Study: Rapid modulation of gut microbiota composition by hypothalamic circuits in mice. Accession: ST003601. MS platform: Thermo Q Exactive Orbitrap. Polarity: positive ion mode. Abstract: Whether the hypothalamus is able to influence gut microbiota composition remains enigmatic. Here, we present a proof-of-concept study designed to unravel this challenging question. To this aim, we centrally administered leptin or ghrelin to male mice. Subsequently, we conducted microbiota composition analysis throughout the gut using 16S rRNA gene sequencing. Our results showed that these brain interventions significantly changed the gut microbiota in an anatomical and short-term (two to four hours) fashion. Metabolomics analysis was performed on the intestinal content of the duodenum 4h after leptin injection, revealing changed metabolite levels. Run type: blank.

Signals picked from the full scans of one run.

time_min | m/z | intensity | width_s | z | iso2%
3.68 | 325.227 | 2.0e5 | 13 | 1 | -
3.74 | 258.279 | 2.7e5 | 13 | - | -
3.74 | 214.253 | 2.2e5 | 13 | - | -
3.74 | 367.238 | 2.1e5 | 16 | 1 | -
3.74 | 240.149 | 1.1e5 | 13 | - | -
3.74 | 659.482 | 7.4e4 | 23 | 2 | -
3.74 | 220.170 | 5.6e4 | 16 | - | -
3.79 | 194.118 | 3.3e5 | 26 | - | -
3.79 | 200.165 | 2.9e5 | 20 | - | -
3.79 | 154.123 | 2.1e5 | 49 | - | -
3.79 | 110.060 | 8.6e4 | 16 | - | -
3.79 | 369.217 | 4.4e4 | 13 | - | -
3.79 | 173.005 | 2.2e4 | 259 | - | -
3.79 | 193.123 | 1.8e4 | 13 | - | -
3.79 | 144.102 | 1.7e4 | 72 | - | -
3.79 | 146.137 | 1.6e4 | 78 | - | -
3.79 | 130.123 | 1.6e4 | 33 | - | -
3.84 | 84.057 | 4.2e5 | 13 | - | -
3.84 | 165.127 | 3.2e5 | 23 | 1 | -
3.84 | 222.185 | 2.5e5 | 16 | - | -
3.84 | 172.089 | 2.2e5 | 13 | 1 | 26
3.84 | 98.071 | 1.2e5 | 42 | - | -
3.84 | 188.958 | 9.7e4 | 26 | - | -
3.84 | 242.139 | 6.6e4 | 16 | - | -
3.84 | 206.154 | 5.4e4 | 13 | - | -
3.84 | 149.082 | 2.5e4 | 107 | - | -
3.84 | 252.159 | 2.4e4 | 20 | - | -
3.84 | 153.077 | 1.7e4 | 42 | - | -
3.84 | 174.113 | 1.3e4 | 20 | - | -
3.84 | 267.978 | 1.2e4 | 16 | - | -
3.90 | 178.159 | 2.0e5 | 13 | - | -
3.90 | 144.175 | 1.8e5 | 16 | - | -
3.90 | 83.081 | 1.5e5 | 29 | - | -
3.90 | 190.957 | 1.1e5 | 23 | - | -
3.90 | 221.111 | 9.7e4 | 13 | - | -
3.90 | 262.217 | 5.9e4 | 13 | - | -
3.90 | 95.064 | 4.9e4 | 62 | - | -
3.90 | 645.466 | 4.4e4 | 26 | 2 | -
3.90 | 130.091 | 1.8e4 | 23 | - | -
3.90 | 190.051 | 1.8e4 | 127 | - | -
3.90 | 478.312 | 1.7e4 | 29 | - | -
3.90 | 273.167 | 1.3e4 | 26 | - | -
3.90 | 234.149 | 1.1e4 | 23 | - | -
3.95 | 66.034 | 1.6e5 | 23 | - | -
3.95 | 200.237 | 1.5e5 | 13 | - | -
3.95 | 196.133 | 1.1e5 | 59 | - | -
3.95 | 236.201 | 1.0e5 | 13 | - | -
3.95 | 96.057 | 6.1e4 | 52 | - | -
3.95 | 112.076 | 4.8e4 | 16 | - | -
3.95 | 318.939 | 3.0e4 | 46 | - | -
3.95 | 268.191 | 1.9e4 | 94 | - | -
3.95 | 105.045 | 1.9e4 | 39 | - | -
3.95 | 211.988 | 1.5e4 | 52 | - | -
3.95 | 132.056 | 1.4e4 | 85 | - | -
3.95 | 84.056 | 1.4e4 | 42 | - | -
4.01 | 136.112 | 3.3e5 | 16 | 1 | -
4.01 | 102.091 | 3.0e5 | 204 | - | -
4.01 | 67.042 | 2.8e5 | 88 | - | -
4.01 | 83.080 | 2.0e5 | 16 | - | -
4.01 | 207.057 | 9.6e4 | 10 | - | -
4.01 | 258.206 | 8.1e4 | 16 | - | -
4.01 | 84.044 | 8.0e4 | 36 | - | -
4.01 | 125.015 | 7.7e4 | 13 | - | -
4.01 | 166.042 | 7.6e4 | 10 | - | -
4.01 | 83.054 | 5.7e4 | 59 | - | -
4.01 | 194.154 | 5.5e4 | 16 | - | -
4.01 | 81.065 | 4.3e4 | 36 | - | -
4.01 | 139.112 | 3.4e4 | 23 | - | -
4.01 | 153.102 | 1.4e4 | 33 | - | -
4.01 | 131.092 | 1.3e4 | 26 | - | -
4.06 | 164.143 | 7.9e4 | 20 | - | -
4.06 | 186.934 | 1.8e4 | 75 | - | -
4.12 | 151.112 | 1.3e5 | 23 | - | -
4.12 | 137.082 | 6.1e4 | 26 | - | -
4.12 | 163.098 | 3.3e4 | 26 | - | -
4.12 | 126.103 | 3.1e4 | 26 | - | -
4.12 | 87.092 | 2.8e4 | 52 | - | -
4.12 | 150.103 | 2.8e4 | 26 | - | -
4.12 | 138.103 | 2.5e4 | 127 | - | -
4.12 | 145.097 | 2.0e4 | 72 | - | -
4.12 | 248.201 | 1.8e4 | 20 | - | -
4.12 | 125.096 | 1.5e4 | 23 | - | -
4.17 | 218.139 | 3.1e4 | 16 | - | -
4.17 | 122.132 | 2.1e4 | 13 | - | -
4.17 | 203.862 | 1.8e4 | 36 | - | -
4.17 | 141.983 | 1.7e4 | 55 | - | -
4.23 | 188.165 | 2.5e4 | 20 | - | -
4.28 | 402.358 | 1.9e5 | 16 | - | -
4.28 | 66.034 | 1.5e5 | 13 | - | -
4.28 | 81.043 | 1.2e5 | 81 | - | -
4.28 | 184.108 | 8.6e4 | 16 | - | -
4.28 | 162.128 | 8.3e4 | 16 | - | -
4.28 | 82.053 | 6.8e4 | 36 | - | -
4.28 | 262.180 | 6.3e4 | 16 | - | -
4.28 | 353.222 | 4.5e4 | 13 | - | -
4.28 | 222.149 | 2.5e4 | 81 | - | -
4.28 | 142.086 | 2.2e4 | 111 | - | -
4.28 | 122.060 | 2.2e4 | 16 | - | -
4.28 | 390.259 | 1.8e4 | 29 | - | -
4.28 | 434.286 | 1.5e4 | 20 | - | -
4.33 | 194.118 | 4.0e5 | 13 | - | -
4.33 | 123.055 | 3.6e5 | 88 | - | -
4.33 | 84.044 | 7.7e4 | 33 | - | -
4.33 | 139.915 | 6.9e4 | 117 | - | -
4.33 | 681.495 | 6.6e4 | 16 | 2 | -
4.33 | 268.104 | 3.6e4 | 13 | - | -
4.33 | 83.075 | 3.0e4 | 36 | - | -
4.33 | 156.175 | 2.4e4 | 62 | - | -
4.33 | 236.164 | 2.4e4 | 20 | - | -
4.33 | 140.143 | 2.1e4 | 36 | - | -
4.33 | 201.865 | 1.9e4 | 49 | - | -
4.33 | 212.986 | 1.8e4 | 65 | - | -
4.33 | 280.227 | 1.8e4 | 16 | - | -
4.33 | 166.086 | 1.6e4 | 46 | - | -
4.33 | 191.885 | 1.5e4 | 16 | - | -
4.39 | 128.143 | 8.3e4 | 33 | - | -
4.39 | 369.217 | 7.3e4 | 13 | - | -
4.39 | 224.164 | 5.8e4 | 16 | - | -
4.39 | 180.077 | 2.6e4 | 114 | - | -
4.39 | 121.059 | 2.0e4 | 198 | - | -
4.39 | 401.262 | 1.8e4 | 46 | - | -
4.44 | 186.149 | 1.1e5 | 16 | - | -
4.44 | 121.040 | 5.3e4 | 20 | - | -
4.44 | 95.085 | 2.5e4 | 101 | - | -
4.44 | 153.110 | 2.3e4 | 65 | - | -
4.50 | 240.196 | 3.6e5 | 16 | 1 | -
4.50 | 98.060 | 3.1e5 | 95 | - | -
4.50 | 208.170 | 1.3e5 | 29 | - | -
4.50 | 83.067 | 3.9e4 | 55 | - | -
4.50 | 242.175 | 2.3e4 | 36 | - | -
4.50 | 95.085 | 2.1e4 | 101 | - | -
4.50 | 196.126 | 2.1e4 | 91 | - | -
4.50 | 102.066 | 1.9e4 | 55 | - | -
4.50 | 178.881 | 1.6e4 | 33 | - | -
4.55 | 137.046 | 2.1e5 | 13 | - | -
4.55 | 141.113 | 2.1e5 | 101 | - | -
4.55 | 172.206 | 9.2e4 | 26 | - | -
4.55 | 254.211 | 6.2e4 | 16 | - | -
4.55 | 137.101 | 5.7e4 | 20 | - | -
4.55 | 159.028 | 3.5e4 | 13 | - | -
4.55 | 123.972 | 2.8e4 | 136 | - | -
4.55 | 667.479 | 2.7e4 | 20 | - | -
4.55 | 125.081 | 2.5e4 | 52 | - | -
4.55 | 144.077 | 2.0e4 | 56 | - | -
4.55 | 72.045 | 1.6e4 | 62 | - | -
4.55 | 150.066 | 1.6e4 | 39 | - | -
4.55 | 130.123 | 1.6e4 | 33 | - | -
4.55 | 131.092 | 1.3e4 | 16 | - | -
4.55 | 224.963 | 1.1e4 | 23 | - | -
4.61 | 184.133 | 1.8e5 | 16 | - | -
4.61 | 110.522 | 3.6e4 | 23 | - | -
4.61 | 211.152 | 1.6e4 | 26 | - | -
4.61 | 104.037 | 1.5e4 | 62 | - | -
4.61 | 62.060 | 1.2e4 | 29 | - | -
4.61 | 213.099 | 1.1e4 | 33 | - | -
4.66 | 174.149 | 2.9e5 | 16 | - | -
4.66 | 208.133 | 1.9e5 | 13 | - | -
4.66 | 142.123 | 1.2e5 | 19 | - | -
4.66 | 130.109 | 1.0e5 | 107 | - | -
4.66 | 178.134 | 4.8e4 | 16 | - | -
4.66 | 250.155 | 3.6e4 | 13 | - | -
4.66 | 254.175 | 2.4e4 | 130 | - | -
4.66 | 257.179 | 9.9e3 | 39 | - | -
4.71 | 138.128 | 3.6e5 | 10 | - | -
4.71 | 136.062 | 2.4e5 | 29 | - | -
4.71 | 122.092 | 7.9e4 | 16 | - | -
4.71 | 236.201 | 6.9e4 | 33 | - | -
4.71 | 192.138 | 5.9e4 | 39 | - | -
4.71 | 122.060 | 2.7e4 | 13 | - | -
4.71 | 270.191 | 1.6e4 | 49 | - | -
4.71 | 91.029 | 1.6e4 | 36 | - | -
4.71 | 277.201 | 1.3e4 | 19 | - | -
4.77 | 123.094 | 4.1e4 | 19 | - | -
4.77 | 220.133 | 3.6e4 | 16 | - | -
4.77 | 158.190 | 2.9e4 | 26 | - | -
4.77 | 123.079 | 1.9e4 | 62 | - | -
4.82 | 150.128 | 3.9e5 | 16 | 1 | -
4.82 | 136.112 | 2.2e5 | 39 | 1 | -
4.82 | 183.157 | 1.9e5 | 19 | - | -
4.82 | 115.123 | 1.3e5 | 16 | - | -
4.82 | 82.053 | 6.7e4 | 19 | - | -
4.82 | 122.102 | 6.2e4 | 13 | - | -
4.82 | 188.165 | 5.7e4 | 16 | - | -
4.82 | 132.531 | 1.9e4 | 32 | - | -
4.82 | 180.067 | 1.6e4 | 75 | - | -
4.82 | 203.862 | 1.2e4 | 32 | - | -
4.88 | 258.206 | 6.6e4 | 19 | - | -
4.88 | 146.988 | 1.2e4 | 36 | - | -
4.98 | 154.123 | 1.2e5 | 20 | - | -
4.98 | 84.044 | 9.2e4 | 23 | - | -
4.98 | 293.149 | 4.9e4 | 10 | - | -
4.98 | 138.103 | 2.1e4 | 20 | - | -
4.98 | 190.123 | 2.1e4 | 26 | - | -
4.98 | 170.961 | 2.0e4 | 55 | - | -
4.98 | 105.045 | 2.0e4 | 117 | - | -
4.98 | 353.830 | 1.3e4 | 26 | - | -
5.04 | 158.154 | 2.2e5 | 16 | 1 | -
5.04 | 703.508 | 4.5e4 | 26 | 2 | -
5.04 | 689.493 | 2.5e4 | 23 | - | -
5.04 | 99.063 | 2.3e4 | 65 | - | -
5.04 | 142.061 | 1.8e4 | 13 | - | -
5.04 | 313.983 | 1.6e4 | 68 | - | -
5.09 | 240.196 | 2.1e5 | 23 | - | -
5.09 | 229.956 | 4.1e4 | 62 | - | -
5.09 | 384.347 | 1.7e4 | 62 | - | -
5.09 | 219.976 | 1.7e4 | 26 | - | -
5.09 | 178.061 | 1.4e4 | 29 | - | -
5.15 | 156.138 | 3.9e5 | 16 | 1 | -
5.15 | 83.081 | 1.6e5 | 33 | - | -
5.15 | 174.185 | 9.6e4 | 13 | - | -
5.15 | 140.107 | 7.6e4 | 26 | - | -
5.15 | 193.122 | 3.1e4 | 13 | - | -
5.15 | 105.045 | 1.4e4 | 49 | - | -
5.15 | 185.933 | 1.2e4 | 42 | - | -
5.15 | 75.094 | 1.1e4 | 33 | - | -
5.20 | 208.170 | 3.3e4 | 26 | - | -
5.20 | 126.128 | 2.8e4 | 52 | - | -
5.20 | 164.107 | 2.7e4 | 26 | - | -
5.20 | 140.144 | 2.5e4 | 23 | - | -
5.26 | 180.138 | 4.0e5 | 16 | 1 | -
5.26 | 96.057 | 6.8e4 | 62 | - | -
5.26 | 533.325 | 5.9e4 | 23 | - | -
5.26 | 226.144 | 5.2e4 | 23 | - | -
5.26 | 266.175 | 2.7e4 | 16 | - | -
5.26 | 349.183 | 2.6e4 | 32 | - | -
5.26 | 151.112 | 2.6e4 | 23 | - | -
5.26 | 158.118 | 2.0e4 | 49 | - | -
5.26 | 186.933 | 1.9e4 | 52 | - | -
5.26 | 425.287 | 1.7e4 | 68 | - | -
5.26 | 228.090 | 1.3e4 | 71 | - | -
5.26 | 154.053 | 1.2e4 | 45 | - | -
5.26 | 185.947 | 1.2e4 | 29 | - | -
5.31 | 144.138 | 3.8e5 | 16 | 1 | -
5.31 | 190.107 | 1.9e5 | 13 | - | -
5.31 | 83.040 | 1.7e5 | 52 | - | -
5.31 | 168.138 | 1.1e5 | 26 | - | -
5.31 | 84.044 | 9.3e4 | 29 | - | -
5.31 | 81.025 | 4.5e4 | 19 | - | -
5.31 | 95.064 | 3.9e4 | 97 | - | -
5.31 | 98.919 | 2.1e4 | 146 | - | -
5.31 | 434.286 | 1.8e4 | 78 | - | -
5.31 | 224.165 | 1.7e4 | 16 | - | -
5.31 | 133.079 | 1.4e4 | 29 | - | -
5.36 | 244.191 | 2.9e4 | 52 | - | -
5.36 | 146.974 | 2.1e4 | 68 | - | -
5.36 | 72.045 | 1.8e4 | 68 | - | -
5.36 | 170.154 | 1.8e4 | 49 | - | -
5.36 | 277.201 | 1.5e4 | 29 | - | -
5.36 | 103.087 | 1.4e4 | 36 | - | -
5.42 | 103.095 | 2.6e5 | 16 | - | -
5.42 | 210.124 | 2.5e5 | 13 | - | -
5.42 | 131.978 | 4.0e4 | 272 | - | -
5.42 | 116.143 | 2.2e4 | 58 | - | -
5.42 | 176.953 | 2.0e4 | 52 | - | -
5.42 | 131.929 | 1.6e4 | 52 | - | -
5.42 | 318.939 | 1.5e4 | 29 | - | -
5.42 | 157.134 | 1.3e4 | 26 | - | -
5.47 | 152.118 | 1.8e4 | 88 | - | -
5.47 | 262.074 | 1.7e4 | 75 | - | -
5.47 | 138.103 | 1.7e4 | 26 | - | -
5.47 | 155.118 | 1.4e4 | 45 | - | -
5.47 | 481.262 | 1.4e4 | 23 | - | -
5.53 | 98.060 | 2.7e5 | 65 | - | -
5.53 | 83.041 | 1.9e5 | 32 | - | -
5.53 | 110.097 | 7.9e4 | 19 | - | -
5.53 | 96.057 | 6.0e4 | 23 | - | -
5.53 | 120.102 | 5.4e4 | 16 | - | -
5.53 | 81.065 | 4.3e4 | 23 | - | -
5.53 | 180.102 | 2.8e4 | 55 | - | -
5.53 | 159.113 | 2.5e4 | 16 | - | -
5.53 | 136.022 | 2.5e4 | 156 | - | -
5.53 | 254.160 | 2.2e4 | 39 | - | -
5.53 | 153.102 | 2.1e4 | 26 | - | -
5.53 | 336.311 | 2.0e4 | 42 | - | -
5.53 | 152.082 | 2.0e4 | 29 | - | -
5.53 | 142.098 | 1.7e4 | 29 | - | -
5.53 | 212.128 | 1.7e4 | 19 | - | -
5.53 | 144.077 | 1.6e4 | 16 | - | -
5.53 | 146.137 | 1.4e4 | 19 | - | -
5.53 | 149.071 | 1.4e4 | 39 | - | -
5.58 | 67.042 | 2.9e5 | 23 | - | -
5.58 | 83.082 | 6.2e4 | 13 | - | -
5.58 | 139.112 | 5.7e4 | 16 | - | -
5.58 | 200.128 | 5.4e4 | 32 | - | -
5.58 | 133.061 | 1.9e4 | 88 | - | -
5.63 | 240.196 | 3.7e5 | 13 | 1 | -
5.63 | 66.034 | 1.8e5 | 110 | - | -
5.63 | 159.124 | 1.4e5 | 29 | - | -
5.63 | 222.185 | 1.3e5 | 13 | - | -
5.63 | 215.984 | 5.2e4 | 214 | - | -
5.63 | 146.154 | 5.0e4 | 23 | - | -
5.63 | 423.275 | 3.8e4 | 29 | - | -
5.63 | 112.112 | 3.0e4 | 35 | - | -
5.63 | 181.899 | 2.6e4 | 188 | - | -
5.63 | 238.144 | 2.3e4 | 26 | - | -
5.63 | 147.952 | 2.1e4 | 127 | - | -
5.63 | 162.907 | 1.7e4 | 68 | - | -
5.63 | 116.073 | 1.3e4 | 32 | - | -
5.63 | 134.986 | 1.2e4 | 26 | - | -
5.69 | 110.020 | 3.8e5 | 16 | - | -
5.69 | 226.180 | 7.6e4 | 29 | - | -
5.69 | 186.149 | 5.9e4 | 45 | - | -
5.69 | 212.165 | 5.4e4 | 23 | - | -
5.69 | 227.175 | 3.6e4 | 61 | - | -
5.69 | 234.206 | 3.1e4 | 26 | - | -
5.69 | 224.988 | 2.3e4 | 104 | - | -
5.69 | 238.004 | 1.8e4 | 139 | - | -
5.74 | 100.112 | 2.7e5 | 19 | - | -
5.74 | 156.102 | 8.4e4 | 32 | - | -
5.74 | 154.086 | 3.9e4 | 16 | - | -
5.74 | 234.911 | 2.6e4 | 110 | - | -
5.74 | 390.259 | 1.9e4 | 32 | - | -
5.74 | 127.123 | 1.3e4 | 23 | - | -
5.80 | 154.123 | 1.6e5 | 16 | 1 | -
5.80 | 202.144 | 4.1e4 | 16 | - | -
5.80 | 224.128 | 4.0e4 | 19 | - | -
5.80 | 251.910 | 3.8e4 | 126 | - | -
5.80 | 183.151 | 3.3e4 | 13 | - | -
5.80 | 194.154 | 2.2e4 | 32 | - | -
5.80 | 273.167 | 1.9e4 | 61 | - | -
5.80 | 156.175 | 1.7e4 | 35 | - | -
5.80 | 190.926 | 1.2e4 | 19 | - | -
5.85 | 123.055 | 4.0e5 | 87 | - | -
5.85 | 103.955 | 2.2e5 | 55 | - | -
5.85 | 725.521 | 4.1e4 | 26 | 2 | -
5.85 | 393.209 | 3.0e4 | 110 | - | -
5.85 | 609.388 | 2.5e4 | 100 | - | -
5.85 | 437.236 | 2.3e4 | 152 | - | -
5.85 | 253.907 | 1.9e4 | 45 | - | -
5.85 | 220.889 | 1.7e4 | 29 | - | -
5.85 | 365.806 | 1.6e4 | 19 | - | -
5.90 | 83.080 | 2.3e5 | 58 | - | -
5.90 | 196.910 | 1.2e5 | 204 | - | -
5.90 | 82.053 | 7.5e4 | 36 | - | -
5.90 | 96.057 | 6.5e4 | 29 | - | -
5.90 | 228.007 | 4.6e4 | 223 | - | -
5.90 | 153.102 | 2.0e4 | 32 | - | -
5.90 | 244.191 | 1.9e4 | 29 | - | -
5.90 | 123.092 | 1.8e4 | 45 | - | -
5.90 | 218.175 | 1.6e4 | 26 | - | -
5.90 | 199.917 | 1.2e4 | 16 | - | -
5.96 | 146.118 | 3.5e5 | 19 | - | -
5.96 | 198.907 | 1.1e5 | 200 | - | -
5.96 | 196.133 | 1.1e5 | 39 | - | -
5.96 | 266.165 | 7.0e4 | 16 | - | -
5.96 | 81.026 | 2.7e4 | 26 | - | -
5.96 | 712.007 | 2.4e4 | 13 | - | -
5.96 | 379.780 | 2.0e4 | 48 | - | -
5.96 | 231.953 | 1.9e4 | 156 | - | -
5.96 | 68.045 | 1.8e4 | 107 | - | -
5.96 | 326.378 | 1.6e4 | 29 | - | -
6.01 | 249.913 | 3.4e4 | 84 | - | -
6.01 | 226.074 | 3.1e4 | 146 | - | -
6.01 | 125.096 | 1.3e4 | 19 | - | -
6.06 | 186.930 | 2.5e5 | 210 | - | -
6.06 | 228.159 | 1.6e5 | 32 | 1 | -
6.06 | 242.139 | 3.8e4 | 13 | - | -
6.06 | 377.783 | 2.4e4 | 71 | - | -
6.06 | 226.959 | 2.0e4 | 32 | - | -
6.06 | 127.050 | 1.9e4 | 84 | - | -
6.06 | 182.022 | 1.6e4 | 32 | - | -
6.12 | 168.138 | 2.1e5 | 49 | 1 | -
6.12 | 182.118 | 4.6e4 | 23 | - | -
6.12 | 212.128 | 2.2e4 | 29 | - | -
6.17 | 145.097 | 9.5e4 | 19 | - | -
6.17 | 268.191 | 5.8e4 | 13 | - | -
6.22 | 101.107 | 2.6e4 | 191 | - | -
6.22 | 123.972 | 2.4e4 | 32 | - | -
6.22 | 180.102 | 2.2e4 | 13 | - | -
6.28 | 123.055 | 4.3e5 | 19 | - | -
6.28 | 67.042 | 3.3e5 | 52 | - | -
6.28 | 130.061 | 2.9e5 | 314 | - | -
6.28 | 226.144 | 8.8e4 | 16 | - | -
6.28 | 183.989 | 7.6e4 | 52 | - | -
6.28 | 445.288 | 5.1e4 | 13 | - | -
6.28 | 354.932 | 2.8e4 | 48 | - | -
6.28 | 121.059 | 2.4e4 | 65 | - | -
6.28 | 105.045 | 1.9e4 | 23 | - | -
6.28 | 217.934 | 1.7e4 | 32 | - | -
6.28 | 167.923 | 1.7e4 | 26 | - | -
6.28 | 190.126 | 1.6e4 | 55 | - | -
6.33 | 119.138 | 2.2e5 | 19 | - | -
6.33 | 747.535 | 4.7e4 | 16 | - | -
6.33 | 117.123 | 3.6e4 | 16 | - | -
6.33 | 182.009 | 3.4e4 | 58 | - | -
6.33 | 183.936 | 3.1e4 | 100 | - | -
6.33 | 242.891 | 2.2e4 | 58 | - | -
6.33 | 201.074 | 2.1e4 | 68 | - | -
6.33 | 219.976 | 1.7e4 | 55 | - | -
6.33 | 133.061 | 1.7e4 | 36 | - | -
6.39 | 94.053 | 4.4e5 | 26 | - | -
6.39 | 83.040 | 2.9e5 | 16 | - | -
6.39 | 114.128 | 9.5e4 | 26 | - | -
6.39 | 214.144 | 4.9e4 | 61 | - | -
6.39 | 200.904 | 4.1e4 | 119 | - | -
6.39 | 244.998 | 3.5e4 | 107 | - | -
6.39 | 305.157 | 3.4e4 | 29 | - | -
6.39 | 166.061 | 2.8e4 | 120 | - | -
6.39 | 224.963 | 2.5e4 | 74 | - | -
6.39 | 200.996 | 1.8e4 | 42 | - | -
